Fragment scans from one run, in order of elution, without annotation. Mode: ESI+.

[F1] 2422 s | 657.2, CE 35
x: [333.1, 495.2, 318.1, 375.1, 477.1, 494.5]
h: [100, 9, 5, 1, 1, 1]

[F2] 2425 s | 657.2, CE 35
x: [333.0, 495.0, 318.0]
h: [100, 8, 4]

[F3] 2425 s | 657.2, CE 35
x: [334.2, 333.1, 644.3, 640.3, 496.0, 319.0, 351.4, 495.1, 335.5, 449.2, 630.5, 472.3, 635.3, 610.3, 334.9, 636.6, 552.9, 541.5, 614.2, 270.9, 292.2, 481.1, 571.3, 510.1, 451.1, 594.3, 530.2, 544.4]
h: [100, 98, 26, 22, 21, 18, 18, 17, 15, 12, 12, 10, 9, 8, 8, 8, 6, 5, 5, 5, 5, 4, 4, 4, 4, 4, 3, 3]

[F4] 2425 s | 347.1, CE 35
x: [332.0, 333.1, 315.1, 329.2, 314.1]
h: [100, 11, 2, 1, 1]

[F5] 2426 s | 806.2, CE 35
x: [789.4, 788.4, 774.0, 771.4, 347.6, 644.2, 350.4, 743.3, 494.5, 480.2, 590.4, 560.9, 580.3, 389.2, 774.6, 582.4, 630.4, 600.4, 634.1, 760.6, 612.0, 756.4, 762.4, 441.0, 493.0, 626.2, 681.0, 707.8]
h: [100, 86, 50, 49, 48, 42, 20, 20, 11, 11, 11, 10, 10, 9, 8, 7, 7, 7, 6, 6, 6, 6, 6, 6, 5, 5, 5, 5]

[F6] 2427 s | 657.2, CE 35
x: [333.1, 495.0, 318.1, 477.1]
h: [100, 7, 4, 1]

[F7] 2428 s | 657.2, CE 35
x: [334.1, 333.1, 496.0, 495.0, 318.1, 319.0, 478.2, 376.1]
h: [100, 85, 12, 5, 3, 2, 2, 1]

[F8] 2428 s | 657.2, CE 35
x: [335.1, 333.1, 334.1, 497.1, 496.0, 627.2, 641.3, 495.1, 478.8, 476.8, 319.1, 320.1, 318.1, 637.5, 377.3, 651.4, 375.1, 353.5, 644.7, 430.3]
h: [100, 96, 81, 27, 8, 4, 4, 3, 3, 3, 2, 2, 2, 2, 2, 2, 2, 1, 1, 1]

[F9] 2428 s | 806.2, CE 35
x: [788.2, 774.3, 789.2, 634.1, 349.4, 347.2, 770.7, 630.4, 773.4, 490.4, 728.6, 350.4, 806.6, 481.1, 685.4, 331.1, 768.3, 641.4, 482.1, 757.1, 459.2, 651.3, 488.3, 644.2, 540.2, 334.3, 485.4, 332.2]
h: [100, 63, 27, 25, 24, 23, 20, 16, 16, 14, 12, 11, 11, 11, 10, 10, 10, 10, 9, 9, 9, 9, 8, 8, 7, 7, 7, 6]

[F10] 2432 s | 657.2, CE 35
x: [334.0, 333.1, 495.9, 318.0, 319.1, 478.2, 494.8, 376.1, 375.2]
h: [100, 80, 16, 4, 3, 3, 2, 2, 1]

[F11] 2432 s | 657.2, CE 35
x: [335.2, 333.1, 334.0, 497.2, 496.3, 495.1, 627.3, 641.4, 318.0, 320.1, 319.0, 479.2, 377.3, 577.6, 327.1, 558.3, 421.2, 237.2, 642.1, 451.2]
h: [100, 70, 65, 12, 6, 6, 5, 4, 3, 3, 2, 2, 2, 1, 1, 1, 1, 1, 1, 1]

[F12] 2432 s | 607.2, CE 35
x: [589.1, 598.1, 588.5, 504.5, 582.1, 595.1, 561.2, 519.0, 557.2, 562.4, 482.4, 427.4, 234.9, 596.1, 477.6, 323.0, 571.0, 553.1, 575.2, 468.2, 375.2, 474.0, 198.6, 445.5, 333.2, 563.6, 284.1, 592.3]
h: [100, 47, 19, 18, 17, 17, 15, 14, 14, 13, 13, 13, 12, 12, 11, 11, 11, 10, 10, 10, 9, 9, 9, 8, 8, 8, 8, 8]

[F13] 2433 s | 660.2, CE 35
x: [334.0, 335.1, 333.2, 336.2, 498.2, 528.2, 553.2, 641.9, 497.5, 308.2, 637.9, 611.5, 538.5, 624.3, 616.2, 496.2, 633.2, 544.3, 482.2, 631.2, 387.8, 586.4, 377.1, 612.3, 440.7, 254.3, 521.6, 578.2]
h: [100, 93, 90, 85, 26, 14, 14, 10, 10, 9, 8, 8, 8, 8, 7, 7, 7, 7, 6, 6, 6, 6, 6, 5, 5, 5, 5, 4]

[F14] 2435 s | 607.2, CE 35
x: [589.2, 580.8, 588.6, 559.0, 570.9, 445.3, 490.8, 359.1, 474.6, 444.3, 431.2, 557.5, 592.0, 595.4, 378.2, 553.0, 582.6, 585.5, 486.1, 503.6, 446.2, 575.3, 478.4, 377.3, 393.1, 419.1, 211.5, 554.9]
h: [100, 81, 62, 50, 42, 41, 35, 35, 33, 33, 32, 30, 27, 26, 25, 24, 21, 21, 20, 19, 19, 19, 18, 16, 16, 15, 14, 14]

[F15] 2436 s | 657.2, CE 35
x: [335.2, 333.1, 334.1, 496.5, 581.9, 559.9, 646.8, 641.3, 638.4, 614.4, 413.2, 319.2, 627.3, 628.0, 502.4, 640.6, 592.2, 642.4, 497.1, 645.2, 512.5, 577.6, 644.5, 569.4, 191.1, 573.3, 651.5, 419.5]
h: [100, 77, 58, 24, 19, 18, 15, 13, 13, 10, 10, 10, 8, 8, 7, 7, 6, 6, 6, 6, 6, 6, 6, 6, 5, 5, 4, 4]

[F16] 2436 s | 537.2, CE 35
x: [343.1, 519.2, 361.1, 375.1, 528.4, 462.4, 464.9, 493.7, 524.8, 480.3, 464.2, 488.6, 415.2, 336.7, 339.3, 244.9, 218.9, 475.8, 520.2, 246.0, 491.2, 216.9, 315.5, 372.2, 529.4, 300.3, 402.1, 164.1]
h: [100, 82, 75, 58, 40, 22, 21, 21, 18, 17, 17, 16, 15, 15, 15, 14, 14, 14, 13, 13, 13, 12, 12, 10, 10, 9, 9, 9]

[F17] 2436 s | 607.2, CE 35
x: [590.2, 496.3, 446.3, 568.9, 540.4, 558.9, 596.1, 578.0, 427.2, 302.1, 592.2, 583.9, 585.9, 543.6, 545.0, 537.2, 360.3, 581.6, 520.0, 536.5, 564.2, 280.2, 188.7, 576.4, 599.0, 462.6, 579.5, 479.1]
h: [100, 30, 30, 27, 21, 20, 20, 20, 14, 14, 14, 14, 13, 13, 13, 13, 12, 12, 12, 12, 12, 12, 12, 12, 12, 10, 9, 9]

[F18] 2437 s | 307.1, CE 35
x: [209.1, 191.0, 289.0, 98.8, 173.1, 227.0, 133.1, 152.9, 298.0, 109.0, 292.2, 163.1, 169.0, 149.1, 114.9, 271.2, 290.2, 263.2]
h: [100, 61, 29, 24, 19, 18, 12, 5, 3, 3, 3, 3, 2, 2, 2, 1, 1, 1]

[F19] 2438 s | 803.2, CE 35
x: [347.2, 790.6, 750.9, 783.5, 389.2, 717.5, 764.1, 770.3, 780.3, 777.4, 785.1, 479.1, 332.2, 691.6, 762.6, 659.0, 627.2, 771.2, 792.1, 757.4, 687.1, 509.2, 599.2, 752.9, 679.3, 787.6, 776.6, 661.6]
h: [100, 22, 22, 21, 15, 14, 13, 12, 11, 10, 9, 9, 9, 8, 8, 7, 7, 6, 6, 6, 6, 6, 5, 5, 5, 5, 5, 4]

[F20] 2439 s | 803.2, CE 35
x: [792.4, 788.3, 765.6, 772.7, 779.2, 348.2, 794.9, 775.2, 786.0, 727.9, 773.4, 770.4, 768.1, 768.7, 761.9, 642.3, 777.3, 462.5, 791.0, 736.1, 753.0, 760.5, 758.9, 332.1, 583.6, 759.9, 572.5, 745.0]
h: [100, 44, 39, 38, 36, 33, 30, 30, 30, 29, 28, 25, 23, 22, 21, 19, 18, 17, 17, 16, 16, 16, 16, 15, 15, 15, 14, 12]

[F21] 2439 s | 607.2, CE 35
x: [589.2, 571.2, 597.9, 562.7, 575.6, 445.7, 552.9, 596.4, 560.0, 585.3, 444.9, 344.3, 518.9, 558.6, 497.2, 523.4, 383.0, 321.2, 284.2, 474.3, 520.7, 460.3, 557.2, 546.5, 595.2, 431.1, 495.6, 219.1]
h: [100, 39, 34, 32, 27, 24, 24, 21, 16, 16, 15, 14, 14, 13, 11, 11, 11, 10, 10, 10, 9, 9, 8, 8, 8, 8, 8, 8]

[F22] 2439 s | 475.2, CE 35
x: [457.2, 344.1, 459.2, 245.2, 339.0, 435.4, 449.1, 247.2, 313.0, 335.2, 431.0, 395.2, 248.2, 447.4, 429.8, 466.4, 418.9, 316.0, 428.5, 387.3, 456.3, 416.6, 384.7, 304.2, 177.0, 271.1, 227.0, 307.0]
h: [100, 83, 27, 27, 26, 20, 20, 17, 16, 15, 15, 14, 13, 13, 12, 12, 11, 11, 11, 10, 9, 9, 8, 8, 7, 7, 7, 7]

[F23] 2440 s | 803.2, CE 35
x: [522.2, 684.1, 787.2, 643.1, 504.2, 773.4, 786.5, 769.0, 337.2, 788.8, 492.3, 767.2, 542.0, 774.8]
h: [100, 15, 8, 5, 4, 4, 3, 3, 2, 2, 2, 2, 1, 1]

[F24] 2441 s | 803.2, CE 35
x: [347.2, 792.3, 771.3, 787.8, 641.2, 772.7, 790.4, 763.6, 770.3, 785.1, 756.8, 784.3, 752.0, 701.8, 753.9, 614.5, 765.9, 479.0, 725.0, 648.0, 389.1, 764.3, 628.8, 774.9, 624.0, 620.2, 378.2, 760.7]
h: [100, 77, 42, 38, 35, 33, 32, 26, 22, 22, 18, 16, 15, 15, 14, 14, 13, 13, 12, 12, 12, 12, 11, 11, 10, 10, 9, 9]

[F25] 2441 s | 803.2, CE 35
x: [753.0, 792.4, 786.0, 768.4, 754.1, 795.1, 348.1, 769.5, 676.9, 774.6, 788.4, 772.4, 739.7, 633.1, 701.9, 347.1, 743.4, 776.5, 550.5, 778.9, 642.0, 688.6, 506.4, 773.0, 784.7, 746.6, 672.1, 755.2]
h: [100, 64, 34, 34, 21, 20, 20, 19, 19, 17, 15, 14, 14, 13, 13, 12, 11, 11, 10, 10, 9, 9, 9, 9, 9, 8, 8, 8]

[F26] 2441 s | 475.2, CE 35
x: [457.4, 343.9, 466.7, 430.7, 313.0, 459.7, 429.2, 229.1, 247.0, 453.7, 403.1, 458.2, 408.6, 455.3, 233.2, 339.1, 415.4, 160.7, 437.2, 301.2, 465.6, 253.1, 231.2, 361.3, 365.5, 291.1, 185.1, 353.9]
h: [100, 73, 48, 31, 28, 27, 27, 26, 25, 21, 20, 19, 17, 16, 13, 13, 11, 11, 10, 8, 8, 8, 8, 8, 8, 7, 7, 7]

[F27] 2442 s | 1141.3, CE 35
x: [896.6, 581.3, 667.3, 653.2, 988.3, 1010.2, 675.5, 1074.3, 620.9, 676.5, 1123.7, 947.1, 698.7, 965.2, 964.5, 730.2, 1122.3, 909.5, 1007.3, 742.2, 870.2, 979.7, 792.8, 982.7, 760.0, 547.3, 644.6, 1105.5]
h: [100, 96, 94, 93, 89, 85, 70, 55, 48, 43, 42, 42, 33, 32, 30, 29, 29, 29, 28, 26, 25, 25, 22, 22, 22, 22, 18, 18]

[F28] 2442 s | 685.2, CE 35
x: [523.1, 347.2, 648.1]
h: [100, 5, 1]

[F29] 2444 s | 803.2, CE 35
x: [347.2, 792.1, 641.1, 788.0, 781.0, 785.4, 770.2, 763.1, 745.8, 779.0, 752.8, 688.4, 790.1, 789.5, 759.3, 768.6, 726.3, 764.3, 332.1, 479.2, 772.8, 735.2, 626.5, 754.7, 519.7, 757.6, 671.3, 389.3]
h: [100, 56, 47, 45, 45, 36, 29, 29, 28, 27, 24, 23, 23, 23, 22, 19, 19, 18, 18, 17, 16, 16, 16, 12, 12, 12, 11, 11]

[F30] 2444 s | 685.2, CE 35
x: [523.1, 347.1]
h: [100, 5]

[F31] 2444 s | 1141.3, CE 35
x: [1122.4, 1065.5, 1125.9, 1105.8, 946.3, 1123.3, 1049.4, 801.8, 929.4, 474.0, 623.2, 593.3, 519.6, 1079.8, 816.7, 850.3, 964.6, 920.1, 622.4, 791.2, 919.1, 1037.5, 653.3, 933.0, 937.2, 814.6, 693.2, 520.2]
h: [100, 36, 26, 26, 22, 21, 17, 15, 14, 13, 12, 12, 12, 12, 11, 11, 10, 10, 10, 10, 9, 9, 8, 8, 8, 7, 7, 7]

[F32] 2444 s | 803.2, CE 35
x: [753.0, 786.0, 784.6, 766.9, 782.8, 793.0, 771.3, 787.9, 792.2, 774.8, 628.2, 698.2, 754.3, 545.5, 719.6, 780.8, 565.3, 768.6, 579.4, 630.9, 475.8, 637.9, 333.1, 522.3, 725.8, 482.5, 591.0, 706.5]
h: [100, 23, 16, 15, 15, 14, 8, 8, 7, 7, 7, 6, 6, 6, 6, 6, 6, 6, 5, 5, 5, 5, 4, 4, 4, 4, 4, 4]

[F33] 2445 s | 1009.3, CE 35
x: [975.9, 704.6, 968.5, 927.5, 896.6, 949.9, 373.0, 846.9, 486.5, 982.4, 962.0, 886.8, 997.9, 683.4, 640.4, 833.7, 803.5, 815.3, 500.6, 993.4, 332.1, 757.8, 932.1, 545.1, 837.5, 829.2, 712.5]
h: [100, 75, 63, 61, 45, 42, 39, 39, 36, 33, 31, 29, 26, 26, 24, 23, 21, 20, 18, 15, 15, 14, 11, 10, 9, 8, 8]

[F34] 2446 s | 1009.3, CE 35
x: [959.2, 924.9, 715.2, 971.4, 960.8, 965.4, 977.7, 339.0, 847.0, 522.1, 509.0, 780.9, 321.1, 793.0, 833.3, 991.6, 882.5, 539.1, 912.2, 862.3, 973.1]
h: [100, 63, 46, 39, 31, 29, 26, 24, 23, 21, 19, 18, 17, 17, 16, 15, 14, 11, 10, 9, 7]

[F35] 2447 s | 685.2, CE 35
x: [523.1, 347.1]
h: [100, 4]

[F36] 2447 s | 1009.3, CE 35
x: [986.4, 977.9, 841.4, 948.5, 974.1, 976.3, 946.5, 956.6, 912.1, 598.4, 979.6, 565.3, 994.2, 925.0, 893.7, 962.0, 977.1, 879.2, 955.8, 987.4, 876.1, 877.5, 985.8, 928.4, 803.3, 816.0, 967.9, 799.1]
h: [100, 65, 58, 58, 54, 50, 49, 48, 48, 40, 37, 35, 35, 33, 31, 28, 28, 27, 26, 26, 26, 21, 21, 20, 20, 19, 18, 18]

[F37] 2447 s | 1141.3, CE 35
x: [1065.5, 964.6, 946.4, 1020.9, 962.6, 945.5, 1122.2, 1047.2, 849.7, 928.4, 850.6, 963.8, 815.3, 1029.6, 1123.3, 689.8, 944.8, 965.6, 1066.5, 1096.4, 622.2, 750.4, 620.5, 851.7, 673.0, 998.0, 720.2, 702.6]
h: [100, 56, 52, 51, 47, 46, 46, 45, 42, 42, 41, 38, 33, 33, 32, 27, 24, 24, 24, 24, 23, 20, 20, 20, 19, 19, 19, 18]

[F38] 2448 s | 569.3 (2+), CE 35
x: [878.4, 765.4, 260.0, 560.5, 619.2, 879.4, 519.3, 961.5, 618.4, 373.1, 551.7, 444.2, 520.2, 766.5, 243.0, 747.4, 504.0, 531.7, 962.5, 176.9, 620.1, 522.7, 552.4, 492.2, 602.2, 261.0, 934.3, 517.9]
h: [100, 80, 52, 35, 31, 30, 30, 28, 28, 25, 24, 20, 14, 12, 8, 8, 8, 8, 8, 7, 6, 5, 5, 5, 5, 5, 5, 4]

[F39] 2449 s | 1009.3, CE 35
x: [847.5, 840.4, 826.4, 970.1, 992.0, 572.6, 518.3, 490.8, 389.1, 965.3, 803.0, 981.9, 977.3, 554.3, 498.9, 927.3, 1009.3, 846.7, 697.8, 656.5, 934.2]
h: [100, 97, 89, 84, 82, 72, 69, 49, 42, 41, 38, 36, 32, 31, 27, 25, 19, 19, 19, 13, 12]

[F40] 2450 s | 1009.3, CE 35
x: [500.9, 347.3, 331.9, 959.7, 987.5, 977.0, 913.3, 840.8, 979.0, 977.7, 389.0, 924.7, 998.0, 901.2, 348.2, 847.3, 338.8, 991.5, 999.1, 808.1, 852.3, 492.0, 996.3, 975.3, 848.3, 509.1, 960.7, 906.5]
h: [100, 83, 68, 57, 56, 56, 55, 52, 49, 45, 44, 38, 35, 35, 33, 29, 28, 25, 23, 22, 21, 21, 17, 17, 16, 15, 15, 14]

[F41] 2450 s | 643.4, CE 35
x: [371.3, 445.2, 625.3, 602.6, 335.4, 481.2, 303.2, 522.1, 427.3, 608.4, 607.1, 559.7, 624.5, 493.3, 634.5, 505.1, 444.4, 626.8, 480.3, 584.1, 558.5, 574.9, 417.3, 467.1, 346.8, 512.0, 594.1, 599.5]
h: [100, 95, 66, 58, 41, 37, 31, 25, 23, 22, 21, 19, 16, 16, 13, 11, 11, 10, 10, 10, 10, 9, 9, 9, 8, 8, 8, 8]

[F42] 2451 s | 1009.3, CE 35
x: [993.7, 976.8, 995.3, 852.0, 931.5, 835.5, 996.5, 974.8, 714.4, 697.0, 701.2, 992.8, 908.3, 567.4, 878.1, 979.7, 841.4, 494.5, 999.1, 577.5, 879.4, 994.5, 980.7, 531.2, 347.1, 951.4, 927.0, 849.4]
h: [100, 87, 87, 86, 78, 77, 69, 57, 56, 49, 43, 42, 41, 38, 36, 34, 31, 28, 26, 25, 21, 20, 17, 17, 17, 17, 16, 15]

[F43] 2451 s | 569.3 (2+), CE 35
x: [878.4, 765.4, 260.0, 373.1, 961.4, 619.3, 519.3, 560.5, 618.4, 551.7, 879.5, 766.4, 444.2, 520.2, 522.9, 243.1, 747.4, 962.5, 531.8, 601.9, 176.9, 503.9, 543.0, 848.4, 552.5, 532.4, 517.9, 561.3]
h: [100, 79, 43, 32, 31, 30, 30, 29, 25, 22, 20, 16, 15, 13, 8, 8, 7, 7, 7, 6, 6, 4, 4, 4, 4, 4, 4, 3]

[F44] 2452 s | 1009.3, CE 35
x: [347.1, 339.0, 501.0, 896.7, 979.5, 509.1, 913.5, 348.3, 847.0, 958.9, 946.8, 974.3, 320.8, 728.8, 960.0, 973.6, 934.2, 984.8, 340.0, 894.6, 651.9, 761.6, 912.0, 330.8, 331.9, 912.7, 746.0, 690.3]
h: [100, 45, 41, 35, 34, 24, 21, 20, 20, 19, 18, 16, 16, 15, 15, 14, 14, 13, 13, 12, 12, 12, 11, 10, 10, 10, 10, 10]

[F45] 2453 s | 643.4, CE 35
x: [445.2, 481.0, 371.2, 625.2, 624.0, 602.8, 463.3, 303.2, 427.3, 467.3, 335.5, 607.6, 634.2, 627.0, 561.8, 559.8, 380.2, 604.6, 493.3, 504.2, 590.1, 511.2, 521.9, 627.8, 333.3, 409.2, 466.2, 580.8]
h: [100, 66, 65, 52, 41, 31, 28, 25, 23, 19, 19, 17, 17, 15, 14, 14, 13, 11, 10, 10, 10, 10, 9, 9, 7, 6, 6, 6]

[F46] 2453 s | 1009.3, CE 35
x: [994.2, 899.6, 993.2, 980.6, 664.1, 984.3, 869.7, 841.3, 937.4, 967.5, 736.1, 719.1, 631.4, 586.4, 486.0, 743.2, 996.2, 939.4, 625.1, 834.9, 635.2, 668.9]
h: [100, 81, 70, 69, 52, 51, 49, 43, 43, 35, 34, 31, 30, 30, 29, 22, 21, 17, 15, 13, 10, 8]

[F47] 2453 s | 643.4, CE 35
x: [626.2, 446.0, 482.1, 563.0, 627.3, 523.2, 603.7, 514.8, 500.8, 372.3, 468.2, 601.7, 555.1, 464.3, 530.0, 321.4, 274.2, 542.8, 570.8, 619.6, 593.2, 527.2, 621.0, 480.3, 438.2, 615.5, 428.4, 549.8]
h: [100, 47, 46, 29, 24, 21, 18, 17, 17, 17, 16, 16, 16, 16, 15, 14, 14, 14, 12, 12, 11, 11, 11, 11, 10, 9, 9, 9]

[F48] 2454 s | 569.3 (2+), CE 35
x: [878.4, 765.3, 260.1, 961.4, 560.5, 619.3, 373.1, 879.5, 519.3, 552.0, 618.5, 766.4, 522.9, 444.3, 531.7, 243.0, 962.5, 503.9, 520.2, 934.6, 467.4, 848.5, 601.9, 747.3, 551.1, 177.0, 591.3, 620.4]
h: [100, 71, 42, 31, 27, 26, 26, 26, 24, 22, 21, 14, 13, 11, 11, 10, 9, 8, 7, 7, 6, 5, 5, 5, 5, 4, 4, 3]

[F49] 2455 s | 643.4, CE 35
x: [625.2, 371.2, 445.4, 481.3, 554.1, 607.5, 427.3, 463.2, 560.0, 536.2, 480.7, 399.2, 335.2, 626.4, 622.5, 512.4, 578.7, 504.2, 611.0, 602.8, 475.0, 617.6, 304.9, 563.1, 476.3, 492.0, 543.3, 590.2]
h: [100, 83, 78, 56, 51, 37, 36, 33, 32, 31, 28, 25, 24, 24, 21, 21, 20, 19, 19, 17, 17, 16, 16, 15, 15, 14, 13, 13]

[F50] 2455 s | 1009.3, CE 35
x: [999.5, 848.3, 967.2, 978.6, 944.9, 994.0, 990.4, 993.3, 977.5, 881.9, 616.3, 622.3, 890.5, 994.7, 510.1, 367.8, 655.5, 573.2, 834.8, 305.3, 349.3, 981.6, 823.4, 437.1, 875.5]
h: [100, 70, 64, 58, 58, 52, 51, 31, 30, 28, 28, 27, 25, 20, 20, 20, 14, 14, 14, 13, 13, 10, 9, 8, 8]

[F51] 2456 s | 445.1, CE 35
x: [427.2, 371.3, 409.3, 301.1, 353.1, 177.0, 391.3, 329.3, 347.2, 164.9, 311.1, 283.2, 197.1, 319.2, 268.9, 331.2, 385.4, 313.2, 265.1, 341.3, 285.1, 335.3, 355.4, 324.1, 356.2, 161.0, 299.3, 383.4]
h: [100, 26, 20, 19, 16, 12, 8, 7, 7, 6, 6, 4, 3, 3, 3, 3, 3, 3, 3, 3, 3, 2, 2, 2, 2, 2, 2, 2]

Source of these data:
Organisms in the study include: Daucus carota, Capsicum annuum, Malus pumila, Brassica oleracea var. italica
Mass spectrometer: LTQ-FT (Thermo Fisher Scientific)
This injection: organism: Spinacia oleracea; tissue: shoot; isolate: KDRI2022_SE62_KP013
Data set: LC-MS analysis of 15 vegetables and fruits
